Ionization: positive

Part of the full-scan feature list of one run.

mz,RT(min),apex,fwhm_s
103.964,15.23,1.9e1,10
580.539,15.24,4.6e1,9
526.495,15.24,4.0e1,10
632.562,15.24,3.0e1,3
599.380,15.24,2.7e1,7
539.169,15.24,2.4e1,10
619.551,15.24,1.9e1,6
758.519,15.24,1.8e1,6
112.973,15.24,1.5e1,6
536.488,15.25,5.4e1,7
524.492,15.25,5.1e1,6
927.192,15.25,2.1e1,7
124.966,15.25,1.7e1,5
605.536,15.25,1.7e1,4
137.971,15.25,1.6e1,4
245.875,15.25,3.9e1,8
471.303,15.26,5.5e1,12
427.276,15.26,5.0e1,4
540.518,15.26,4.5e1,12
650.616,15.26,3.4e1,6
563.505,15.26,2.7e1,8
593.549,15.26,1.9e1,6
591.532,15.26,1.6e1,3
492.438,15.27,1.8e1,4
338.327,15.27,1.7e1,5
447.225,15.27,1.6e1,4
451.766,15.27,1.1e1,5
522.468,15.28,4.5e1,3
140.966,15.28,3.9e1,5
634.577,15.28,3.4e1,6
256.907,15.28,2.5e1,4
715.131,15.28,1.9e1,5
504.409,15.28,1.8e1,5
617.541,15.28,1.7e1,4
544.437,15.28,1.6e1,5
603.390,15.28,1.3e1,3
556.556,15.28,1.1e1,5
569.545,15.28,1.0e1,3
241.880,15.29,4.5e1,13
604.547,15.29,3.4e1,3
632.587,15.29,3.3e1,7
555.531,15.29,2.9e1,4
100.963,15.29,2.7e1,4
537.480,15.29,2.6e1,5
658.573,15.29,2.6e1,3
644.577,15.29,2.5e1,4
690.628,15.29,2.3e1,3
499.478,15.29,1.3e1,5
493.434,15.29,1.2e1,4
113.970,15.30,4.9e1,32
576.518,15.30,4.4e1,8
622.591,15.30,4.1e1,8
509.452,15.30,2.5e1,8
413.251,15.30,1.7e1,6
647.612,15.30,1.7e1,4
302.894,15.30,1.1e1,5
520.450,15.31,3.4e1,8
482.450,15.31,2.9e1,6
313.898,15.31,2.8e1,7
660.604,15.31,2.7e1,8
539.504,15.31,2.7e1,4
676.624,15.31,2.1e1,5
511.476,15.31,1.8e1,5
534.470,15.31,4.4e1,8
284.904,15.31,3.5e1,14
158.966,15.31,3.0e1,13
167.988,15.31,2.9e1,6
581.546,15.31,1.9e1,6
105.961,15.31,1.1e1,7
608.570,15.32,4.1e1,6
146.982,15.32,3.3e1,8
498.475,15.32,3.2e1,4
286.897,15.32,2.6e1,4
549.493,15.32,2.6e1,5
579.527,15.32,1.9e1,6
554.398,15.32,1.7e1,9
636.592,15.33,3.9e1,5
518.450,15.33,2.1e1,5
163.994,15.34,1.8e1,5
530.446,15.34,1.6e1,5
685.603,15.34,1.3e1,4
110.521,15.34,1.1e1,5
510.470,15.35,5.1e1,20
548.489,15.35,5.0e1,12
632.580,15.35,3.8e1,7
497.463,15.35,2.5e1,6
585.594,15.35,1.6e1,4
592.546,15.36,4.8e1,19
223.981,15.36,4.5e1,5
551.499,15.36,3.2e1,6
482.441,15.36,3.1e1,4
686.601,15.36,2.0e1,3
669.572,15.36,1.2e1,4
243.878,15.36,6.1e1,7
524.485,15.36,5.0e1,8
650.608,15.36,3.4e1,15
579.542,15.36,2.7e1,4
528.511,15.36,2.2e1,5
113.524,15.36,1.9e1,5
704.653,15.36,1.8e1,4
583.570,15.36,1.4e1,3
568.546,15.37,4.6e1,5
648.592,15.37,4.2e1,8
384.262,15.37,1.7e1,7
113.520,15.37,1.5e1,8
102.097,15.37,1.4e1,7
580.546,15.38,5.0e1,4
138.982,15.38,3.4e1,10
525.488,15.38,2.9e1,3
471.290,15.38,2.2e1,4
639.607,15.38,1.7e1,2
520.461,15.39,4.9e1,4
605.549,15.39,2.6e1,2
518.439,15.39,2.1e1,4
631.568,15.39,1.4e1,5
456.422,15.39,1.3e1,4
526.502,15.40,5.0e1,6
540.507,15.40,4.9e1,6
588.513,15.40,3.4e1,6
563.503,15.40,2.8e1,4
114.020,15.40,2.7e1,17
623.585,15.40,2.5e1,11
117.967,15.40,2.3e1,9
497.457,15.40,2.0e1,7
302.887,15.40,1.8e1,5
511.466,15.40,1.8e1,5
494.445,15.41,3.5e1,6
100.968,15.41,2.3e1,3
542.519,15.41,2.2e1,5
508.233,15.41,1.2e1,4
187.975,15.41,9.7e0,4
574.499,15.42,5.3e1,8
618.547,15.42,4.2e1,7
567.526,15.42,3.4e1,6
662.613,15.42,3.0e1,4
614.528,15.42,2.9e1,5
690.636,15.42,2.2e1,5
706.675,15.42,1.6e1,4
338.326,15.42,1.3e1,2
111.912,15.42,1.0e1,5
534.474,15.42,5.6e1,7
512.480,15.42,4.5e1,10
644.566,15.42,3.0e1,6
525.495,15.42,3.0e1,3
572.482,15.42,2.8e1,8
595.575,15.42,2.7e1,3
692.585,15.42,2.6e1,5
484.461,15.42,2.3e1,3
383.256,15.43,4.9e1,7
144.989,15.43,4.9e1,5
628.541,15.43,3.0e1,3
453.759,15.43,2.9e1,6
532.455,15.43,2.8e1,7
586.489,15.43,2.7e1,10
579.531,15.43,2.6e1,3
656.584,15.43,2.5e1,3
623.602,15.43,2.2e1,4
670.581,15.43,1.9e1,5
244.878,15.43,1.2e1,5
145.962,15.44,4.8e1,10
603.520,15.44,2.2e1,5
507.445,15.44,1.5e1,3
583.584,15.44,1.4e1,4
286.902,15.44,1.3e1,4
657.569,15.44,1.2e1,3
526.496,15.45,4.4e1,5
567.536,15.45,3.7e1,3
646.590,15.45,3.2e1,3
146.985,15.45,2.7e1,7
619.559,15.45,2.4e1,3
664.640,15.45,2.3e1,5
686.615,15.45,2.0e1,3
109.527,15.45,1.1e1,6
243.883,15.46,5.6e1,4
622.593,15.46,5.4e1,5
927.164,15.46,3.0e1,11
565.514,15.46,2.9e1,4
539.499,15.46,2.8e1,5
313.894,15.46,2.6e1,5
245.877,15.46,2.6e1,4
702.632,15.46,2.2e1,2
509.453,15.46,1.9e1,5
691.645,15.46,1.6e1,5
602.524,15.47,3.9e1,10
644.553,15.47,3.6e1,8
494.786,15.47,2.1e1,4
715.141,15.47,2.0e1,5
696.580,15.47,1.9e1,4
207.016,15.47,1.1e1,8
578.530,15.47,5.8e1,26
548.478,15.47,5.3e1,10
540.519,15.47,4.9e1,7
494.436,15.47,3.1e1,4
547.472,15.47,2.4e1,5
140.961,15.47,1.9e1,4
273.156,15.47,1.6e1,4
582.557,15.48,5.6e1,23
614.515,15.48,2.7e1,2
137.966,15.48,1.6e1,5
493.425,15.48,1.3e1,5
